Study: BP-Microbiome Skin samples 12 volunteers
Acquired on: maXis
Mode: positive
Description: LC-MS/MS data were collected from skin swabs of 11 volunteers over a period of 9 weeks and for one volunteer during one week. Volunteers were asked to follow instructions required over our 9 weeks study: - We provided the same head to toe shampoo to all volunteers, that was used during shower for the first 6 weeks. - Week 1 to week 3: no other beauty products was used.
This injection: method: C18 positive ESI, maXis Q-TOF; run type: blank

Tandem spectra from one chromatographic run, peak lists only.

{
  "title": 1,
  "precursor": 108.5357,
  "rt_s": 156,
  "moz": [90.9496, 96.0138, 99.0867, 105.0164],
  "RelativeIntensity": [100, 50, 17, 49]
}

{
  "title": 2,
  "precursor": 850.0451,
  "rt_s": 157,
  "moz": [284.9266, 406.9445, 441.3942, 563.9886, 564.2152, 599.6792, 665.9725, 675.9601, 726.9989, 770.8039, 787.5953, 808.0045, 810.1597, 850.0448],
  "RelativeIntensity": [52, 38, 40, 33, 38, 61, 42, 42, 42, 52, 35, 100, 38, 38]
}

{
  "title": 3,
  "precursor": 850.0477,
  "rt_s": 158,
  "moz": [338.3126, 540.7230, 588.0961, 677.1617, 696.0031, 734.4577, 739.7631, 761.5267, 762.7781, 800.8561, 807.9961, 809.0037, 847.9695, 850.0374],
  "RelativeIntensity": [41, 50, 39, 37, 40, 48, 57, 52, 38, 43, 100, 56, 43, 52]
}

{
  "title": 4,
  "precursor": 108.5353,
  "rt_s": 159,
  "moz": [86.0208, 90.9439, 105.0977],
  "RelativeIntensity": [100, 17, 27]
}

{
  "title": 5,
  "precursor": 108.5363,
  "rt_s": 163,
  "moz": [87.0032, 89.9590, 96.0139, 98.5102, 98.8453],
  "RelativeIntensity": [46, 12, 18, 100, 11]
}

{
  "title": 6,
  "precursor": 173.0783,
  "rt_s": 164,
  "moz": [116.9857, 130.9647, 149.9454, 149.9795, 173.0787],
  "RelativeIntensity": [4, 46, 17, 37, 100]
}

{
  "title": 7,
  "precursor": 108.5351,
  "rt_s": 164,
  "moz": [95.0152, 97.5119, 98.5119, 98.6300, 99.4530, 99.5363],
  "RelativeIntensity": [30, 20, 100, 6, 7, 26]
}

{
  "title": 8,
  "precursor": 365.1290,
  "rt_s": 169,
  "moz": [133.0844, 133.1395, 169.0500, 211.0991, 237.1772, 303.8752, 307.1065, 308.1107, 321.1283, 324.9048, 332.0166, 339.2274, 345.2513, 365.1269],
  "RelativeIntensity": [35, 19, 31, 27, 46, 43, 34, 13, 34, 32, 42, 17, 39, 100]
}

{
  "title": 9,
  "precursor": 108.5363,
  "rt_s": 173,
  "moz": [86.0070, 87.0035, 88.0218, 90.9497, 97.0256, 105.0061],
  "RelativeIntensity": [100, 70, 78, 60, 97, 90]
}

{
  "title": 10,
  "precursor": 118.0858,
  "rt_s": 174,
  "moz": [98.9560, 111.8486, 118.0844],
  "RelativeIntensity": [13, 2, 100]
}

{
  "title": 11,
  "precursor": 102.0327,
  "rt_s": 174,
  "moz": [79.0211, 84.9585, 87.1195, 88.0209, 97.0275],
  "RelativeIntensity": [95, 56, 8, 100, 67]
}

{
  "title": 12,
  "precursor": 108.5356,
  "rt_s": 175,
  "moz": [88.9512, 90.9497, 96.0092, 97.5176, 98.5121, 99.5442, 106.5189],
  "RelativeIntensity": [26, 21, 46, 32, 100, 23, 40]
}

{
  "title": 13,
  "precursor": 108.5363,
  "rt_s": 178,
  "moz": [86.9990, 90.9459, 96.0138],
  "RelativeIntensity": [68, 100, 66]
}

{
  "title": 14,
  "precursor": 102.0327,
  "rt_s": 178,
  "moz": [79.0158, 88.0257, 97.0281, 100.0287],
  "RelativeIntensity": [52, 45, 100, 14]
}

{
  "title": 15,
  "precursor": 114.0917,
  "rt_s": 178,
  "moz": [98.9501, 114.0895],
  "RelativeIntensity": [36, 100]
}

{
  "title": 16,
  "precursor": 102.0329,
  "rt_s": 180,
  "moz": [79.0178, 84.9585, 88.0231, 97.0278, 97.0452],
  "RelativeIntensity": [63, 51, 100, 56, 17]
}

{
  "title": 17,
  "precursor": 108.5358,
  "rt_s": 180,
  "moz": [87.0027, 90.9440, 95.0114, 96.0080, 98.9244],
  "RelativeIntensity": [98, 77, 88, 100, 30]
}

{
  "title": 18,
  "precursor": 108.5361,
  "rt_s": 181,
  "moz": [87.0051, 90.9478, 96.0076, 97.9697, 105.0835],
  "RelativeIntensity": [90, 41, 100, 43, 10]
}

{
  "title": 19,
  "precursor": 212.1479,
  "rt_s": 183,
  "moz": [147.0795, 151.1137, 194.0475, 195.1168, 197.1223, 206.7832],
  "RelativeIntensity": [46, 53, 38, 100, 48, 30]
}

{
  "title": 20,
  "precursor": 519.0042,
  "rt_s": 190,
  "moz": [172.9912, 222.1256, 331.2132, 339.9823, 388.0214, 404.9662, 406.8206, 443.1421, 453.1874, 498.2992, 504.0044, 507.4959, 508.0066, 517.0796],
  "RelativeIntensity": [87, 80, 74, 58, 54, 67, 77, 48, 74, 87, 49, 100, 71, 87]
}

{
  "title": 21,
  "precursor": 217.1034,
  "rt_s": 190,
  "moz": [114.9798, 183.1046, 217.1037],
  "RelativeIntensity": [27, 33, 100]
}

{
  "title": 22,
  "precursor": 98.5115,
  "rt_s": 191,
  "moz": [79.0179, 87.0046, 88.0200, 97.0060],
  "RelativeIntensity": [76, 86, 100, 66]
}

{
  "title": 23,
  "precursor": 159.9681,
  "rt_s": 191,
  "moz": [79.9960, 90.9781, 97.9756, 113.9660, 115.9795, 141.9588],
  "RelativeIntensity": [5, 25, 35, 100, 39, 60]
}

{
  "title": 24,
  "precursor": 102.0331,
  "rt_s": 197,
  "moz": [88.0232, 88.0815, 97.0256, 97.9422, 100.0308],
  "RelativeIntensity": [100, 22, 95, 4, 54]
}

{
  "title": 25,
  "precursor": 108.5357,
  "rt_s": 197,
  "moz": [86.0043, 87.0037, 88.0200, 96.0100, 99.0134],
  "RelativeIntensity": [100, 55, 55, 53, 56]
}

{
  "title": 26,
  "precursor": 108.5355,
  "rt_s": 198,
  "moz": [86.9730, 87.0138, 87.0806, 90.9478, 99.9949],
  "RelativeIntensity": [19, 100, 19, 66, 34]
}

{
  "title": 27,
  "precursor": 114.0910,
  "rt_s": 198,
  "moz": [79.0016],
  "RelativeIntensity": [100]
}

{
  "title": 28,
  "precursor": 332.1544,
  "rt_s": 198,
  "moz": [105.0529, 149.0622, 150.0732, 151.0892, 215.8917, 220.9154, 227.1938, 248.9097, 262.9427, 292.9724, 295.1985, 297.1349, 314.2122, 330.2297],
  "RelativeIntensity": [43, 100, 45, 25, 21, 12, 34, 25, 37, 11, 18, 20, 39, 14]
}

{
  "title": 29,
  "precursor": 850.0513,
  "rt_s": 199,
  "moz": [317.9444, 343.0092, 428.8344, 468.8988, 630.8055, 706.2401, 713.7936, 753.2550, 769.7173, 792.8654, 802.7252, 808.0027, 809.0143, 850.0583],
  "RelativeIntensity": [38, 42, 42, 50, 44, 47, 39, 44, 39, 52, 38, 63, 50, 100]
}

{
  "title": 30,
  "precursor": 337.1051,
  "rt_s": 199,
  "moz": [89.0561, 125.1009, 133.0890, 150.0622, 153.1044, 202.1017, 319.1541, 337.1082],
  "RelativeIntensity": [49, 30, 37, 39, 45, 25, 32, 100]
}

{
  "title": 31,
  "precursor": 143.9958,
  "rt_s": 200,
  "moz": [84.9584, 85.0262, 97.0294, 120.0174, 125.9802, 126.0209, 127.0473, 131.9653],
  "RelativeIntensity": [63, 66, 81, 48, 70, 100, 53, 63]
}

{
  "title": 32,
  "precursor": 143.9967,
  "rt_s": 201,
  "moz": [83.0200, 84.9640, 125.9875, 131.9631],
  "RelativeIntensity": [100, 51, 36, 21]
}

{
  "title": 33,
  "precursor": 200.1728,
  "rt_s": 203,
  "moz": [111.9832, 133.9872, 140.9818, 141.9702, 156.1359, 157.1427, 159.9662, 177.0120, 177.0305, 183.1495, 184.1492, 184.1793, 185.1518],
  "RelativeIntensity": [37, 45, 31, 36, 36, 35, 37, 41, 15, 100, 59, 16, 25]
}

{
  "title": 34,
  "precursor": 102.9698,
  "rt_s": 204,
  "moz": [88.0180, 97.0294],
  "RelativeIntensity": [100, 88]
}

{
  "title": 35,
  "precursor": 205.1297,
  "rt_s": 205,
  "moz": [140.9771, 144.9033, 152.9446, 167.9070, 178.1167, 205.1265],
  "RelativeIntensity": [34, 14, 45, 27, 27, 100]
}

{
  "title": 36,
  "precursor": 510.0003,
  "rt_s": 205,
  "moz": [168.1234, 212.9198, 247.9353, 256.9716, 267.1208, 299.1944, 364.0391, 377.1303, 437.8806, 451.9481, 462.8104, 466.9508, 498.4897, 507.5066],
  "RelativeIntensity": [23, 25, 22, 20, 23, 27, 23, 18, 17, 34, 29, 24, 100, 23]
}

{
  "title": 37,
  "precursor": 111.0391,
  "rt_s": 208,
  "moz": [74.9744, 88.0225, 96.0079, 97.0099, 97.0281, 99.0152, 99.9989, 100.0347, 100.1222],
  "RelativeIntensity": [15, 50, 28, 24, 100, 27, 11, 23, 15]
}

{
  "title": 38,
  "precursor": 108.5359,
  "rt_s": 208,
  "moz": [87.0027, 97.0295, 99.0153],
  "RelativeIntensity": [90, 91, 100]
}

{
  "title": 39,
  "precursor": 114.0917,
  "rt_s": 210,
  "moz": [95.0618, 100.5483, 114.0907],
  "RelativeIntensity": [40, 37, 100]
}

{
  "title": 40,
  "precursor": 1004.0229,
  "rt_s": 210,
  "moz": [275.1106, 604.7629, 618.8798, 730.8422, 775.7520, 802.7197, 846.8243, 891.5562, 909.8960, 930.8106, 943.9895, 944.9613, 945.0126, 946.7076],
  "RelativeIntensity": [28, 21, 31, 28, 33, 21, 26, 26, 27, 22, 100, 44, 37, 30]
}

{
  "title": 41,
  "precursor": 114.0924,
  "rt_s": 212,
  "moz": [87.0398, 114.0918],
  "RelativeIntensity": [34, 100]
}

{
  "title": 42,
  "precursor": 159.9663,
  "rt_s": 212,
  "moz": [113.9588, 118.0698, 125.0476, 155.9761, 157.0281, 159.9692],
  "RelativeIntensity": [85, 60, 55, 40, 55, 100]
}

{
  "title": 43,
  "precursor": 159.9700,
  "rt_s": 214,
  "moz": [83.0236, 86.0982, 113.0205, 125.9785, 136.9510, 141.9558, 159.9680],
  "RelativeIntensity": [40, 59, 40, 42, 37, 76, 100]
}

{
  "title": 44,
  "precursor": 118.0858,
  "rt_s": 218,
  "moz": [99.9552, 114.0225, 118.0838],
  "RelativeIntensity": [30, 3, 100]
}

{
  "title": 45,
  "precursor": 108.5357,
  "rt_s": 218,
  "moz": [87.0042, 95.7589, 98.5111],
  "RelativeIntensity": [56, 15, 100]
}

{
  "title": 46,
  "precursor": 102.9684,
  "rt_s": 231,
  "moz": [88.0231, 91.0237, 94.0026, 97.0273, 100.0347],
  "RelativeIntensity": [100, 39, 33, 57, 40]
}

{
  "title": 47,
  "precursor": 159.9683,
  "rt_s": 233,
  "moz": [90.8682, 119.0048, 125.9853, 141.0692, 141.9584],
  "RelativeIntensity": [53, 18, 37, 53, 100]
}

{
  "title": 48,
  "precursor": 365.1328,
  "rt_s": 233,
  "moz": [160.9686, 161.0896, 179.0998, 199.1678, 251.1416, 268.9728, 276.9007, 297.0219, 307.1381, 309.2180, 340.8883, 365.1324],
  "RelativeIntensity": [20, 34, 28, 24, 37, 50, 31, 37, 22, 17, 24, 100]
}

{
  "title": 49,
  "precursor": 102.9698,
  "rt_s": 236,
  "moz": [84.9622, 88.0237, 97.0413, 100.0298],
  "RelativeIntensity": [100, 70, 26, 76]
}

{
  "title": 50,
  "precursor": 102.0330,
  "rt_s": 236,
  "moz": [79.0900, 84.9603, 88.0256, 93.9544, 100.1203],
  "RelativeIntensity": [47, 65, 100, 44, 23]
}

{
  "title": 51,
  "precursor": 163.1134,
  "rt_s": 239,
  "moz": [84.9605, 99.0569, 128.0983, 139.0507, 145.1048, 149.0680, 152.9890, 159.0775, 163.1149],
  "RelativeIntensity": [52, 29, 40, 46, 50, 56, 30, 37, 100]
}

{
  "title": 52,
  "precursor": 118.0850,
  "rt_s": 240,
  "moz": [98.9540, 118.0858],
  "RelativeIntensity": [13, 100]
}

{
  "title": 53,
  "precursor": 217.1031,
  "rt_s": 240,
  "moz": [93.0644, 136.0547, 181.1568],
  "RelativeIntensity": [39, 100, 63]
}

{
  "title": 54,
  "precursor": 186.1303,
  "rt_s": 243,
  "moz": [97.9954, 109.1074, 114.0969, 125.0122, 144.8700, 149.1263, 151.0723, 158.9999, 161.9816, 163.0181, 163.1113, 164.1135, 181.1203, 186.1298],
  "RelativeIntensity": [32, 33, 9, 28, 4, 23, 23, 38, 34, 22, 100, 38, 98, 67]
}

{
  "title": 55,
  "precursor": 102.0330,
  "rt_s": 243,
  "moz": [79.0158, 88.0236, 97.0317, 100.0268],
  "RelativeIntensity": [97, 90, 100, 61]
}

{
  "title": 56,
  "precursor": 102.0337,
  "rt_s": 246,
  "moz": [82.8336, 88.0200, 90.4934, 90.5250, 97.0291, 97.5217, 97.6729, 99.5304],
  "RelativeIntensity": [44, 35, 53, 48, 100, 50, 39, 50]
}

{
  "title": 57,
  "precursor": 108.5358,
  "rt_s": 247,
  "moz": [77.9942, 86.0062, 95.0091, 96.0071],
  "RelativeIntensity": [100, 70, 94, 69]
}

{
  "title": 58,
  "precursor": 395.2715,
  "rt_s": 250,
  "moz": [118.0870, 119.0878, 120.0894, 140.0628, 177.1286, 191.0889, 218.1145, 233.1261, 263.9690, 278.1787, 299.1122, 352.9512, 366.9506, 376.2316],
  "RelativeIntensity": [100, 16, 13, 14, 15, 16, 13, 12, 9, 16, 13, 9, 15, 9]
}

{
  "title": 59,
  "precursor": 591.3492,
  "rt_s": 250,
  "moz": [128.9502, 191.0972, 233.1320, 278.1913, 279.1927, 334.8483, 434.8329, 451.0065, 473.0450, 489.1690, 511.0625, 549.0903, 566.0637, 589.1530],
  "RelativeIntensity": [22, 14, 19, 100, 62, 19, 17, 17, 13, 14, 13, 15, 18, 13]
}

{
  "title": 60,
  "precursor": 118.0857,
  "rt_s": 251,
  "moz": [107.9186, 118.0863],
  "RelativeIntensity": [11, 100]
}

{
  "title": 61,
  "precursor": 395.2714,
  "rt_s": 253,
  "moz": [118.0867, 119.0916, 187.0258, 188.2430, 191.1343, 246.8630, 247.0910, 317.0131, 332.8904, 337.1001, 348.9589, 377.3314, 389.2873],
  "RelativeIntensity": [100, 37, 27, 5, 39, 5, 31, 33, 33, 49, 29, 24, 11]
}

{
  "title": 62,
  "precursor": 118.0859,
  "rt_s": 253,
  "moz": [118.0853],
  "RelativeIntensity": [100]
}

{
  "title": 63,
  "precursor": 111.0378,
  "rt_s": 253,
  "moz": [87.0009, 88.0274, 97.0080, 97.0281, 99.0134, 99.8777, 99.8916, 99.9473, 100.0109, 100.0288, 100.0546, 100.1382, 106.0353],
  "RelativeIntensity": [96, 84, 82, 73, 30, 25, 45, 47, 100, 51, 55, 29, 86]
}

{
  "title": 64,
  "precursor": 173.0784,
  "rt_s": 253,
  "moz": [121.0718, 143.9192, 170.0623],
  "RelativeIntensity": [100, 7, 78]
}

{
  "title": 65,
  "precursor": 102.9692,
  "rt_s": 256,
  "moz": [79.0157, 88.0192, 97.0278, 98.0307, 100.0226],
  "RelativeIntensity": [12, 100, 59, 41, 60]
}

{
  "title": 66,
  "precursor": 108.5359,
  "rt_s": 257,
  "moz": [86.0172, 98.5125, 98.5648, 98.6003, 98.6221, 98.6458, 98.7998, 99.0490],
  "RelativeIntensity": [16, 100, 21, 24, 33, 23, 21, 12]
}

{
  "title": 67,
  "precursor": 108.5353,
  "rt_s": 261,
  "moz": [86.0061, 87.5841, 89.5070, 97.0256, 98.5111],
  "RelativeIntensity": [21, 15, 24, 18, 100]
}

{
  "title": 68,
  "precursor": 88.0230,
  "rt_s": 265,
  "moz": [79.0141, 88.0219],
  "RelativeIntensity": [57, 100]
}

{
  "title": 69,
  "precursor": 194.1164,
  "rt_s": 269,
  "moz": [136.0779, 153.9446, 159.1352, 175.0420],
  "RelativeIntensity": [100, 69, 78, 60]
}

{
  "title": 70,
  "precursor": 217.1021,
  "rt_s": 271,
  "moz": [121.0609, 159.1479, 170.9762, 174.9843, 199.1344, 217.1021],
  "RelativeIntensity": [49, 35, 5, 42, 37, 100]
}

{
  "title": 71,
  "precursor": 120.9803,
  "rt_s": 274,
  "moz": [84.9602, 99.5311, 102.9751, 103.0536],
  "RelativeIntensity": [71, 100, 48, 10]
}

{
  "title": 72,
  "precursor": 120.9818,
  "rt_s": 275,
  "moz": [84.9594, 97.0271, 102.9708, 104.0063],
  "RelativeIntensity": [57, 100, 44, 38]
}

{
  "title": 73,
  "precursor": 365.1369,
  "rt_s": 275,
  "moz": [140.0605, 235.1002, 279.9392, 301.0269, 307.1836, 316.3022, 324.9804, 331.2134, 365.1397],
  "RelativeIntensity": [14, 34, 43, 38, 29, 33, 49, 52, 100]
}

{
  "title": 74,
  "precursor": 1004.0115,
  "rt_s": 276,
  "moz": [331.8975, 363.0351, 484.7473, 534.8184, 541.8754, 768.2077, 778.9894, 786.5647, 827.3047, 831.2547, 847.1084, 937.6774, 943.9871, 1001.0602],
  "RelativeIntensity": [39, 30, 33, 39, 33, 38, 30, 39, 32, 46, 30, 41, 100, 35]
}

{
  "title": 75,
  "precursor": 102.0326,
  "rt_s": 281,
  "moz": [79.0176, 88.0221, 91.0218, 94.8681, 97.0277],
  "RelativeIntensity": [41, 100, 38, 4, 96]
}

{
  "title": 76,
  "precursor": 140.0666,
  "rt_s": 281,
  "moz": [82.0266, 84.9567, 102.9686, 103.9555, 110.9130, 111.0093, 116.9600, 120.9777, 140.0684],
  "RelativeIntensity": [55, 48, 42, 65, 12, 17, 34, 45, 100]
}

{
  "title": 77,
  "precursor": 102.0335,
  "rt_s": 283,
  "moz": [79.0184, 87.9790, 88.0235, 97.0291, 100.0332],
  "RelativeIntensity": [67, 27, 70, 100, 40]
}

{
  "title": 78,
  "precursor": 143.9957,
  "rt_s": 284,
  "moz": [84.9586, 97.0257, 100.0289, 101.0874, 106.9668, 127.0095],
  "RelativeIntensity": [100, 60, 71, 26, 60, 41]
}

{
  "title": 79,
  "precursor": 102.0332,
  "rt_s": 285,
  "moz": [79.0195, 88.0222, 97.0308],
  "RelativeIntensity": [45, 100, 76]
}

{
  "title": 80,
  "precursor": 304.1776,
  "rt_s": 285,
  "moz": [113.0571, 114.0609, 128.9504, 141.0553, 187.0533, 187.9870, 192.9390, 193.0909, 246.9196, 249.1519, 264.9005, 285.2732],
  "RelativeIntensity": [100, 48, 36, 30, 33, 40, 36, 16, 28, 24, 41, 33]
}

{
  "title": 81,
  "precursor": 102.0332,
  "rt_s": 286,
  "moz": [84.9586, 88.0230, 91.0314, 97.0297],
  "RelativeIntensity": [31, 100, 57, 100]
}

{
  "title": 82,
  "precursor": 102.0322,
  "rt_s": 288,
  "moz": [79.0176, 80.9483, 88.0228, 97.0275],
  "RelativeIntensity": [100, 33, 39, 45]
}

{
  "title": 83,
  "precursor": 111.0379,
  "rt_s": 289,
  "moz": [79.0193, 88.0219, 96.0100, 97.0284, 99.0173, 100.0009, 100.0281, 105.0142, 107.0283, 108.0364],
  "RelativeIntensity": [91, 58, 83, 83, 64, 91, 100, 76, 55, 95]
}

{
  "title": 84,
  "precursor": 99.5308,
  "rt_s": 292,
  "moz": [79.0176, 88.0274, 97.0295],
  "RelativeIntensity": [95, 100, 88]
}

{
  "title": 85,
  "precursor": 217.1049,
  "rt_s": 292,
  "moz": [137.1398, 161.0947, 173.0802, 217.1029],
  "RelativeIntensity": [42, 36, 61, 100]
}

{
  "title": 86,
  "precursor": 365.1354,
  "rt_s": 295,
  "moz": [90.9744, 140.0676, 249.0699, 290.8804, 294.9905, 309.8547, 323.9527, 331.1229, 345.2258, 349.2302, 351.2429, 365.1407],
  "RelativeIntensity": [25, 23, 25, 27, 3, 21, 12, 26, 30, 29, 33, 100]
}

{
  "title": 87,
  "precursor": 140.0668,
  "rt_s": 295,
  "moz": [82.0280, 84.9621, 96.0743, 102.9701, 120.9799, 122.9801, 123.0771, 125.0033, 140.0652],
  "RelativeIntensity": [66, 59, 43, 95, 27, 43, 43, 33, 100]
}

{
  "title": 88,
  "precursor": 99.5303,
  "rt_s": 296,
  "moz": [79.0158, 88.0238, 97.0314],
  "RelativeIntensity": [62, 100, 54]
}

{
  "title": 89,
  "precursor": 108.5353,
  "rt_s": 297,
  "moz": [87.0065, 89.5052, 96.0081, 98.0111, 98.5119],
  "RelativeIntensity": [43, 33, 30, 31, 100]
}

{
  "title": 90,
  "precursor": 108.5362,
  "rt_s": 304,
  "moz": [77.4964, 84.7534, 86.0264, 90.5274, 97.5170, 97.8202, 98.5105, 98.6715, 98.8097],
  "RelativeIntensity": [40, 3, 45, 31, 34, 12, 100, 6, 13]
}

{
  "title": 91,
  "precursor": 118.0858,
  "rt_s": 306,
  "moz": [99.9473, 100.0367, 110.1272, 118.0846],
  "RelativeIntensity": [8, 17, 1, 100]
}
